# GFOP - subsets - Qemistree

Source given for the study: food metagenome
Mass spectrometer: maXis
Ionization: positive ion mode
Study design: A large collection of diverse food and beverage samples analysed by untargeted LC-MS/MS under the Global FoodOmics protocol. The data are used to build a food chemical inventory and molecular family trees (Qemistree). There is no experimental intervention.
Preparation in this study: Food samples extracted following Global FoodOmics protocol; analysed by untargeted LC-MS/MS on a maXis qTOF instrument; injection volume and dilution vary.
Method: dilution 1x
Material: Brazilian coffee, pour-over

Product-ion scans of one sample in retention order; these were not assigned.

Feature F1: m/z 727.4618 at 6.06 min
dominant [above 50% of base peak]: 394.2335; 412.2454; 483.2805
intermediate [15-50%]: 295.1643; 313.1763; 384.2477; 413.2452; 484.2840
minor [below 15%]: 157.1347; 395.2351

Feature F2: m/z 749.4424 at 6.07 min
dominant [above 50% of base peak]: 749.4407
minor [below 15%]: 523.2745; 524.2719; 636.3608; 637.3524; 638.3430; 705.4033

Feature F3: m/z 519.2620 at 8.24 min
dominant [above 50% of base peak]: 519.2605
intermediate [15-50%]: 363.1719
minor [below 15%]: 307.1067; 308.1125; 419.2332; 420.2326

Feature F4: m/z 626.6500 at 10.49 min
dominant [above 50% of base peak]: 623.0306; 624.0334
minor [below 15%]: 190.9008; 478.9883; 540.0067; 541.0053; 542.0083; 559.0172; 622.0280; 625.0295

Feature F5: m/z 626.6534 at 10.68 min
dominant [above 50% of base peak]: 623.0339; 624.0326
intermediate [15-50%]: 190.9000; 541.0071
minor [below 15%]: 457.9941; 478.9957; 542.0073; 559.0213; 623.3792; 625.0267

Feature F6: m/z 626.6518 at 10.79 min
dominant [above 50% of base peak]: 623.0301; 624.0298
minor [below 15%]: 190.9020; 541.0093; 542.0094; 622.9388; 625.0344

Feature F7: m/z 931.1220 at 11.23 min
dominant [above 50% of base peak]: 931.1160
minor [below 15%]: 99.0816; 475.2909; 533.3298; 591.3678; 765.5001; 823.5099; 881.5825

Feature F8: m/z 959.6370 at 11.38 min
dominant [above 50% of base peak]: 959.6332
minor [below 15%]: 157.1195; 200.1247; 475.2900; 533.3295; 649.4135; 707.4450; 823.5431; 957.1748; 957.6613

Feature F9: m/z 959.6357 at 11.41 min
dominant [above 50% of base peak]: 959.6370
minor [below 15%]: 200.1226; 417.2368; 649.4136; 707.4604; 765.4999; 766.4904; 823.5300; 957.1639; 957.6591

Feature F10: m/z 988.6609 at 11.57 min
dominant [above 50% of base peak]: 988.6552
minor [below 15%]: 87.0448; 157.1211; 475.2793; 592.3844; 649.4097; 707.4544; 823.5515; 986.1693; 986.6802

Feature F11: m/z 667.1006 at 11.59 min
dominant [above 50% of base peak]: 667.1064
minor [below 15%]: 417.2464; 533.3220; 591.3761; 652.0936

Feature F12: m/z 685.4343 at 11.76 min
dominant [above 50% of base peak]: 685.4345
minor [below 15%]: 685.2728

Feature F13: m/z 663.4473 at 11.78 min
dominant [above 50% of base peak]: 495.2649; 551.3260
intermediate [15-50%]: 439.2031; 496.2679; 552.3301; 607.3909
minor [below 15%]: 383.1402; 440.2053; 608.3957; 663.4490

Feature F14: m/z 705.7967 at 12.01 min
dominant [above 50% of base peak]: 705.7955
minor [below 15%]: 365.2163; 385.2426; 423.2652; 551.3318; 663.4509; 690.1252; 690.4614; 703.4536

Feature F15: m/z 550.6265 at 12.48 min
dominant [above 50% of base peak]: 550.6271
minor [below 15%]: 176.0612

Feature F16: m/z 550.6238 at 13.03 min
dominant [above 50% of base peak]: 550.6278
minor [below 15%]: 135.0032
